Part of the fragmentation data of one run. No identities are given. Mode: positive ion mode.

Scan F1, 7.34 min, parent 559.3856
#Ion m/z|Height
210.0771|1
212.9511|1
305.1669|3
363.1631|11
364.1752|2
370.6912|1
395.9232|1
501.3849|8
502.3804|2
518.3676|1
523.1938|1
557.2981|1
557.3989|1
559.3857|100

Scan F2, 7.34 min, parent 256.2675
#Ion m/z|Height
198.9293|7
216.9418|13
230.9343|4
231.1281|8
234.9382|14
236.9402|30
245.1145|15
248.2884|10
252.9768|17
256.2689|100

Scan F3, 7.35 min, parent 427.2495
#Ion m/z|Height
285.0764|2
301.1463|9
302.1494|3
303.1422|1
311.2979|2
315.1217|19
316.1220|5
317.1334|1
319.1938|1
320.8896|1
330.8780|2
337.2005|2
425.2861|2
427.2477|100

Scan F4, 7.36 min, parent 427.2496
#Ion m/z|Height
231.0890|1
247.0845|1
275.0806|1
301.1431|11
302.1448|2
311.2923|3
312.3148|1
315.1230|19
316.1254|4
317.1396|2
319.6917|1
321.1812|1
425.2916|2
427.2490|100

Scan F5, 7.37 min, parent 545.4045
#Ion m/z|Height
249.0826|1
273.1387|1
293.1836|19
294.1862|3
311.1932|31
312.1966|4
329.2057|8
330.2052|1
349.1820|1
420.0109|1
502.3373|1
542.3732|2
543.3217|2
545.4053|100

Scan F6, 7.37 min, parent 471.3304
#Ion m/z|Height
217.1081|2
275.1128|28
276.1248|3
293.1832|8
303.9895|1
311.1897|3
323.7164|1
329.2055|2
351.1945|1
393.4663|1
413.3269|17
414.3323|4
469.2676|4
471.3326|100

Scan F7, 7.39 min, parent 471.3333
#Ion m/z|Height
217.1108|2
253.1535|3
275.1140|22
276.1184|2
293.1807|2
305.1242|1
311.2020|3
312.2134|1
344.1816|2
357.2100|1
399.0242|1
413.3250|4
469.2667|3
471.3329|100

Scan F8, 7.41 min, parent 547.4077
#Ion m/z|Height
293.1778|13
311.1932|18
312.2049|7
329.1960|12
330.2133|5
334.9489|5
341.8086|5
355.2079|4
420.2592|6
479.3108|6
505.2014|6
517.2361|6
531.9090|6
545.4025|100

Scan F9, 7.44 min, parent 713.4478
#Ion m/z|Height
277.1992|4
313.2774|5
420.2592|4
423.0915|4
457.2033|12
497.3065|15
498.3008|4
539.4334|4
540.3730|5
585.1191|4
626.1206|4
709.8240|5
711.4323|8
713.4473|100

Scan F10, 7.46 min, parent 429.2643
#Ion m/z|Height
180.9763|10
223.1067|11
251.1277|14
257.0837|10
311.2997|76
320.1935|13
334.2026|10
337.3916|14
350.6571|15
354.8780|11
355.2560|11
366.6765|10
427.2882|100
429.2680|95

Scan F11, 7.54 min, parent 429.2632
#Ion m/z|Height
243.0927|6
301.1509|7
311.2927|20
315.1541|6
317.1385|8
319.1905|13
337.2002|17
339.2442|9
353.2120|7
370.2986|7
372.8422|6
408.3482|7
427.3006|100
429.2670|46

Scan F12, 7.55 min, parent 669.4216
#Ion m/z|Height
250.1199|3
307.2659|3
317.6548|3
378.0298|3
394.8458|3
413.1786|4
442.1117|3
497.3108|22
498.3165|4
514.8468|4
570.1053|3
622.0342|4
666.2544|3
669.4234|100

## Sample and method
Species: Cyanobacteria
MS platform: microTOF LC
Preparation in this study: Crude extracts and 75% and 100% MeOH fractions after C8 chromatography; analysed by LC-MS on a microTOF LC instrument.
Method: microTOF LC
Setting: freshwater
Material: culture extract
Data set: Freshwater Cyanobacteria Crudes and Fractions University of Hawaii at Manoa
MassIVE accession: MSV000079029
